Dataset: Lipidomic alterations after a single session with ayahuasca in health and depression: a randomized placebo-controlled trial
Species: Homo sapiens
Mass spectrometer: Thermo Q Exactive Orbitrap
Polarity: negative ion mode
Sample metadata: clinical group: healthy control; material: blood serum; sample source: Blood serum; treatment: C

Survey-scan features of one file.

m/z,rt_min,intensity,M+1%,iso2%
287.0448,8.79,1.7e5,-,-
390.2952,8.79,1.5e5,-,-
475.2533,8.79,1.3e5,-,-
347.1715,8.79,1.2e5,-,-
604.2526,8.81,3.7e5,-,-
141.0109,8.81,2.7e5,-,-
227.1653,8.81,2.0e5,-,-
203.0292,8.81,2.0e5,-,-
357.1917,8.81,1.9e5,-,-
625.2866,8.81,1.9e5,-,-
301.1656,8.81,1.6e5,-,-
224.9930,8.81,1.5e5,-,-
168.0301,8.81,1.5e5,-,-
122.0328,8.81,1.4e5,-,-
562.2890,8.81,1.3e5,-,-
621.2619,8.82,2.1e5,-,-
545.0159,8.82,1.9e5,-,-
454.9809,8.82,1.4e5,-,-
593.5148,8.82,1.3e5,-,-
293.8914,8.82,1.2e5,-,-
407.1865,8.82,1.1e5,-,-
545.2847,8.83,3.7e5,-,-
845.6745,8.83,2.1e5,-,-
691.3388,8.83,1.4e5,-,-
718.4632,8.83,1.3e5,-,-
429.2123,8.83,1.2e5,-,-
693.2472,8.84,4.2e5,-,-
542.3003,8.84,3.6e5,-,-
519.3490,8.84,2.7e5,-,-
466.2654,8.84,2.7e5,-,-
116.3283,8.84,2.6e5,-,-
273.1345,8.84,2.3e5,-,-
677.2899,8.84,2.0e5,-,-
364.9855,8.84,2.0e5,-,-
299.1498,8.84,2.0e5,-,-
480.3251,8.85,4.2e5,-,-
616.2721,8.85,3.6e5,-,-
814.5605,8.85,3.5e5,-,-
297.2801,8.85,3.1e5,-,-
417.3407,8.85,3.1e5,-,-
339.2904,8.85,3.1e5,-,-
473.2821,8.85,2.4e5,-,-
586.3337,8.85,2.3e5,-,-
242.1762,8.85,2.1e5,-,-
285.2708,8.85,2.1e5,-,-
282.2521,8.85,2.0e5,-,-
694.3019,8.85,2.0e5,-,-
561.3253,8.85,1.9e5,-,-
116.5792,8.85,1.8e5,-,-
116.2039,8.85,1.7e5,-,-
637.3058,8.85,1.7e5,-,-
264.9461,8.85,1.6e5,-,-
300.2628,8.85,1.5e5,-,-
375.2030,8.85,1.2e5,-,-
454.2923,8.87,3.9e5,-,-
202.0295,8.87,3.4e5,-,-
603.3061,8.87,2.4e5,-,-
369.3013,8.87,2.0e5,-,-
853.5362,8.87,1.7e5,-,-
113.0609,8.87,1.5e5,-,-
549.2946,8.87,1.5e5,-,-
126.9050,8.87,1.4e5,-,-
269.0132,8.87,1.4e5,-,-
141.0613,8.88,1.9e5,-,-
418.3254,8.88,1.9e5,-,-
200.9452,8.88,1.8e5,-,-
174.9925,8.88,1.6e5,-,-
558.3017,8.88,1.2e5,-,-
465.3614,8.89,4.0e5,-,-
325.3113,8.89,3.8e5,-,-
317.1605,8.89,2.5e5,-,-
360.9769,8.89,2.1e5,-,-
794.5709,8.89,1.7e5,-,-
495.3179,8.89,1.6e5,-,-
336.9098,8.89,1.5e5,-,-
432.3695,8.89,1.3e5,-,-
396.9836,8.90,1.8e5,-,-
529.2696,8.90,1.6e5,-,-
216.9180,8.91,1.7e5,-,-
121.9440,8.91,1.6e5,-,-
280.9742,8.91,1.3e5,-,-
256.9461,8.91,1.3e5,-,-
694.2477,8.93,2.8e5,-,-
803.2626,8.93,2.5e5,-,-
913.5563,8.93,2.4e5,-,-
847.6260,8.93,1.8e5,-,-
259.1189,8.93,1.8e5,-,-
306.0263,8.93,1.5e5,-,-
131.0713,8.93,1.5e5,-,-
403.2330,8.93,1.3e5,-,-
215.0099,8.94,2.3e5,-,-
178.1238,8.94,1.9e5,-,-
125.0971,8.94,1.7e5,-,-
545.2272,8.94,1.6e5,-,-
287.0442,8.94,1.3e5,-,-
224.0234,8.94,1.2e5,-,-
255.9488,8.94,1.1e5,-,-
509.3589,8.95,4.6e5,-,-
377.0036,8.95,2.2e5,-,-
211.1339,8.95,2.0e5,-,-
389.1814,8.95,1.7e5,-,-
315.1811,8.95,1.2e5,-,-
508.4805,8.96,2.0e5,-,-
605.2506,8.96,1.6e5,-,-
318.9950,8.96,1.5e5,-,-
442.9797,8.96,1.5e5,-,-
329.1603,8.97,1.8e5,-,-
446.2604,8.97,1.5e5,-,-
544.2310,8.99,3.1e5,-,-
522.2387,8.99,2.7e5,-,-
643.3561,8.99,1.8e5,-,-
619.3245,8.99,1.6e5,-,-
390.2951,8.99,1.5e5,-,-
354.0142,8.99,1.4e5,-,-
239.1289,9.00,2.1e5,-,-
407.2936,9.00,2.1e5,-,-
414.8866,9.00,1.8e5,-,-
911.5662,9.00,1.4e5,-,-
215.1289,9.00,1.4e5,-,-
116.0799,9.00,1.2e5,-,-
465.0483,9.01,3.7e5,33,-
671.2965,9.01,3.5e5,-,-
445.2661,9.01,3.2e5,-,-
346.1773,9.01,2.8e5,-,-
141.0112,9.01,2.6e5,-,-
776.6165,9.01,2.2e5,-,-
257.1396,9.01,2.0e5,-,-
199.1340,9.01,1.9e5,-,-
378.0584,9.01,1.7e5,-,-
563.2759,9.02,3.0e5,-,-
793.5688,9.02,2.4e5,-,-
196.9944,9.02,2.0e5,-,-
841.5769,9.02,1.7e5,-,-
156.0051,9.02,1.7e5,-,-
803.2626,9.02,1.7e5,-,-
285.2072,9.02,1.4e5,-,-
695.2463,9.02,1.4e5,-,-
356.9649,9.02,1.4e5,-,-
158.9889,9.02,1.3e5,-,-
203.9827,9.02,1.1e5,-,-
302.9990,9.04,2.6e5,-,-
801.2629,9.04,2.6e5,-,-
466.3540,9.04,2.0e5,-,-
243.1602,9.04,1.6e5,-,-
466.0346,9.04,1.2e5,-,-
301.9805,9.04,1.1e5,-,-
137.0274,9.05,3.9e5,-,-
169.0170,9.05,1.6e5,-,-
457.9989,9.05,1.5e5,-,-
428.9154,9.05,1.3e5,-,-
466.2655,9.06,1.9e5,-,-
565.2678,9.06,1.8e5,-,-
291.0078,9.06,1.6e5,-,-
412.9512,9.06,1.5e5,-,-
327.2538,9.06,1.4e5,-,-
217.0138,9.07,4.2e5,-,-
946.5791,9.07,2.5e5,-,-
466.5782,9.07,2.0e5,-,-
217.0876,9.07,1.8e5,-,-
248.0801,9.07,1.2e5,-,-
333.1555,9.07,1.1e5,-,-
525.3095,9.08,2.8e5,-,-
123.9020,9.08,2.1e5,-,-
495.3373,9.09,4.8e5,-,-
509.3590,9.09,4.8e5,-,-
547.2958,9.09,4.6e5,-,-
582.3767,9.09,4.4e5,37,-
264.1609,9.09,3.4e5,-,-
227.1289,9.09,1.9e5,-,-
479.3053,9.09,1.9e5,-,-
375.2028,9.09,1.5e5,-,-
229.0447,9.09,1.3e5,-,-
465.0348,9.11,3.7e5,-,-
392.9049,9.11,1.8e5,-,-
301.1658,9.11,1.7e5,-,-
698.3289,9.12,2.3e5,-,-
867.5871,9.12,1.8e5,-,-
599.2165,9.12,1.2e5,-,-
171.0201,9.12,9.8e4,-,-
162.0196,9.13,1.9e5,-,-
173.0454,9.13,1.7e5,-,-
173.1183,9.13,1.5e5,-,-
127.0400,9.13,1.5e5,-,-
660.3460,9.13,1.4e5,-,-
213.0156,9.13,1.1e5,-,-
149.0094,9.13,1.0e5,-,-
137.0274,9.14,3.5e5,-,-
174.9925,9.14,2.1e5,-,-
227.1653,9.14,1.9e5,-,-
888.5687,9.14,1.7e5,-,-
245.9970,9.14,1.7e5,-,-
551.3434,9.14,1.4e5,-,-
304.9642,9.16,2.3e5,-,-
298.1566,9.16,2.2e5,-,-
408.2865,9.16,1.9e5,-,-
731.4779,9.16,1.7e5,-,-
684.5977,9.16,1.7e5,-,-
466.0416,9.16,1.7e5,-,-
532.2864,9.16,1.5e5,-,-
375.1669,9.16,1.4e5,-,-
224.0234,9.16,1.1e5,-,-
602.3101,9.17,4.9e5,-,-
141.0112,9.17,2.7e5,-,-
360.0170,9.17,2.2e5,-,-
234.1581,9.17,1.7e5,-,-
802.2653,9.17,1.6e5,-,-
486.3110,9.17,1.6e5,-,-
209.9690,9.17,1.4e5,-,-
343.1761,9.17,1.4e5,-,-
411.3485,9.17,1.4e5,-,-
495.3183,9.17,1.3e5,-,-
216.9882,9.18,1.3e5,-,-
487.2100,9.18,1.1e5,-,-
116.4532,9.18,1.1e5,-,-
156.9984,9.19,2.3e5,-,-
276.9313,9.19,1.1e5,-,-
387.3300,9.20,1.8e5,-,-
841.5788,9.20,1.6e5,-,-
457.9985,9.20,1.4e5,-,-
651.2476,9.20,1.2e5,-,-
802.5613,9.20,1.2e5,-,-
597.2188,9.22,2.9e5,-,-
365.3425,9.22,2.6e5,-,-
196.9943,9.22,1.7e5,-,-
358.9460,9.22,1.1e5,-,-
394.9813,9.23,1.8e5,-,-
850.5607,9.23,1.8e5,-,-
201.0769,9.23,1.8e5,-,-
433.3168,9.23,1.6e5,-,-
517.2796,9.23,1.6e5,-,-
687.3095,9.23,1.6e5,-,-
448.9969,9.23,1.5e5,-,-
178.0956,9.23,1.3e5,-,-
403.1964,9.23,1.2e5,-,-
588.3066,9.24,1.4e5,-,-
155.1078,9.24,1.2e5,-,-
445.2436,9.24,1.1e5,-,-
509.3595,9.25,4.4e5,-,-
141.0111,9.25,2.7e5,-,-
465.0329,9.25,2.3e5,-,-
463.3287,9.25,1.9e5,-,-
845.6752,9.25,1.5e5,-,-
264.9462,9.25,1.3e5,-,-
229.1443,9.25,1.2e5,-,-
640.5711,9.26,2.0e5,-,-
126.9050,9.26,1.7e5,-,-
579.5357,9.28,1.8e5,-,-
867.5889,9.28,1.3e5,-,-
299.1867,9.28,8.8e4,-,-
465.2536,9.29,2.2e5,-,-
414.8871,9.29,2.0e5,-,-
271.2280,9.29,1.9e5,-,-
157.0506,9.29,1.4e5,-,-
279.0392,9.29,1.0e5,-,-
116.4532,9.29,8.3e4,-,-
639.5687,9.30,3.6e5,-,-
217.1082,9.30,1.7e5,-,-
227.1290,9.30,1.3e5,-,-
401.2186,9.31,1.9e5,-,-
301.1657,9.31,1.6e5,-,-
412.9508,9.31,1.5e5,-,-
255.9488,9.31,1.3e5,-,-
163.0400,9.31,1.2e5,-,-
171.0664,9.31,9.9e4,-,-
141.0110,9.32,2.4e5,-,-
259.1553,9.32,1.6e5,-,-
548.3145,9.32,1.5e5,-,-
361.1869,9.32,1.4e5,-,-
562.2890,9.32,1.3e5,-,-
333.1556,9.32,1.3e5,-,-
171.0200,9.32,1.2e5,-,-
418.3256,9.32,9.7e4,-,-
465.0399,9.34,2.6e5,-,-
890.5905,9.34,1.7e5,-,-
778.5874,9.34,1.4e5,-,-
221.0665,9.34,1.4e5,-,-
318.9954,9.34,1.4e5,-,-
301.0778,9.34,1.4e5,-,-
259.1188,9.34,1.3e5,-,-
336.9100,9.34,1.3e5,-,-
748.3321,9.35,1.6e5,-,-
642.5425,9.35,1.5e5,-,-
291.0078,9.35,1.3e5,-,-
363.0428,9.35,1.2e5,-,-
197.3093,9.35,9.2e4,-,-
465.2631,9.36,3.9e5,-,-
442.9799,9.36,1.4e5,-,-
248.0799,9.36,1.3e5,-,-
209.0671,9.36,1.3e5,-,-
614.9850,9.36,1.1e5,-,-
126.9872,9.36,8.1e4,-,-
431.2285,9.37,2.1e5,-,-
743.2944,9.37,1.8e5,-,-
200.9451,9.37,1.7e5,-,-
203.9827,9.37,1.7e5,-,-
431.0300,9.37,1.5e5,-,-
267.2329,9.37,1.2e5,-,-
711.3041,9.37,9.3e4,-,-
379.0549,9.37,8.9e4,-,-
871.6267,9.38,2.0e5,-,-
345.1556,9.38,1.5e5,-,-
125.0971,9.38,1.5e5,-,-
403.2333,9.38,1.1e5,-,-
279.9179,9.40,3.0e5,-,-
162.0197,9.40,2.4e5,-,-
548.2980,9.40,1.2e5,-,-
287.9116,9.40,1.0e5,-,-
375.1663,9.41,1.8e5,-,-
465.5821,9.41,1.7e5,-,-
512.3281,9.41,1.3e5,-,-
141.0624,9.41,1.2e5,-,-
621.0019,9.41,1.1e5,-,-
131.0713,9.41,9.6e4,-,-
465.3349,9.42,4.7e5,-,-
453.2972,9.42,2.7e5,-,-
356.9650,9.42,1.6e5,-,-
173.0819,9.42,1.5e5,-,-
168.0303,9.42,1.3e5,-,-
378.9851,9.42,1.2e5,-,-
137.0245,9.42,1.2e5,-,-
194.9888,9.42,1.1e5,-,-
473.2810,9.42,9.9e4,-,-
347.1713,9.43,1.1e5,-,-
343.1762,9.43,9.4e4,-,-
155.1078,9.43,8.0e4,-,-
473.3845,9.44,3.4e5,-,-
144.1110,9.46,1.9e5,-,-
201.0769,9.46,1.6e5,-,-
487.2901,9.46,1.3e5,-,-
690.3655,9.46,1.3e5,-,-
479.3743,9.46,1.3e5,-,-
178.0955,9.46,1.3e5,-,-
336.9519,9.46,1.2e5,-,-
684.5976,9.46,1.2e5,-,-
669.2577,9.46,1.1e5,-,-
137.0275,9.47,4.6e5,-,-
662.5290,9.47,1.3e5,-,-
390.2953,9.47,1.0e5,-,-
203.0298,9.48,2.8e5,-,-
459.2609,9.48,1.1e5,-,-
465.2631,9.49,3.0e5,-,-
141.0124,9.49,2.2e5,-,-
216.9889,9.49,1.7e5,-,-
776.6154,9.49,1.6e5,-,-
465.5677,9.49,1.5e5,-,-
802.2651,9.49,1.4e5,-,-
778.5876,9.49,1.4e5,-,-
521.3849,9.49,1.4e5,-,-
187.1338,9.49,1.2e5,-,-
748.3317,9.49,1.2e5,-,-
327.2543,9.49,1.2e5,-,-
870.6234,9.50,2.8e5,-,-
203.9908,9.50,2.2e5,-,-
465.5794,9.50,1.6e5,-,-
183.0048,9.50,1.5e5,-,-
844.6079,9.50,1.5e5,-,-
157.0505,9.50,1.4e5,-,-
516.9353,9.50,1.4e5,-,-
225.1133,9.50,1.2e5,-,-
276.9315,9.52,1.3e5,-,-
269.1760,9.52,7.8e4,-,-
217.0898,9.53,1.6e5,-,-
558.3012,9.53,1.4e5,-,-
248.0799,9.53,1.4e5,-,-
375.2935,9.53,1.2e5,-,-
201.0205,9.53,1.1e5,-,-
298.2470,9.53,1.1e5,-,-
860.6092,9.53,1.1e5,-,-
457.9988,9.54,1.6e5,-,-
768.3156,9.54,1.4e5,-,-
920.6331,9.55,3.5e5,67,-
176.9810,9.55,1.6e5,-,-
535.3860,9.55,1.5e5,-,-
690.5603,9.55,1.3e5,-,-
299.1865,9.55,1.1e5,-,-
227.1291,9.57,1.7e5,-,-
471.2912,9.57,1.4e5,-,-
204.0264,9.57,1.3e5,-,-
252.9787,9.57,1.3e5,-,-
623.5626,9.57,9.3e4,-,-
301.0108,9.58,1.4e5,-,-
158.9890,9.58,1.4e5,-,-
156.0050,9.58,1.1e5,-,-
521.2776,9.58,1.1e5,-,-
116.0798,9.58,9.4e4,-,-
271.2282,9.59,1.5e5,-,-
221.9995,9.59,1.4e5,-,-
364.9853,9.59,1.3e5,-,-
356.9648,9.59,1.3e5,-,-
285.2074,9.59,1.3e5,-,-
387.1663,9.59,1.1e5,-,-
417.2497,9.59,9.2e4,-,-
495.3177,9.60,9.6e4,-,-
202.9970,9.61,2.1e5,-,-
215.1289,9.61,2.0e5,-,-
666.3181,9.61,1.5e5,-,-
694.2485,9.61,1.4e5,-,-
197.9630,9.61,1.4e5,-,-
433.3173,9.61,1.2e5,-,-
168.0302,9.61,1.1e5,-,-
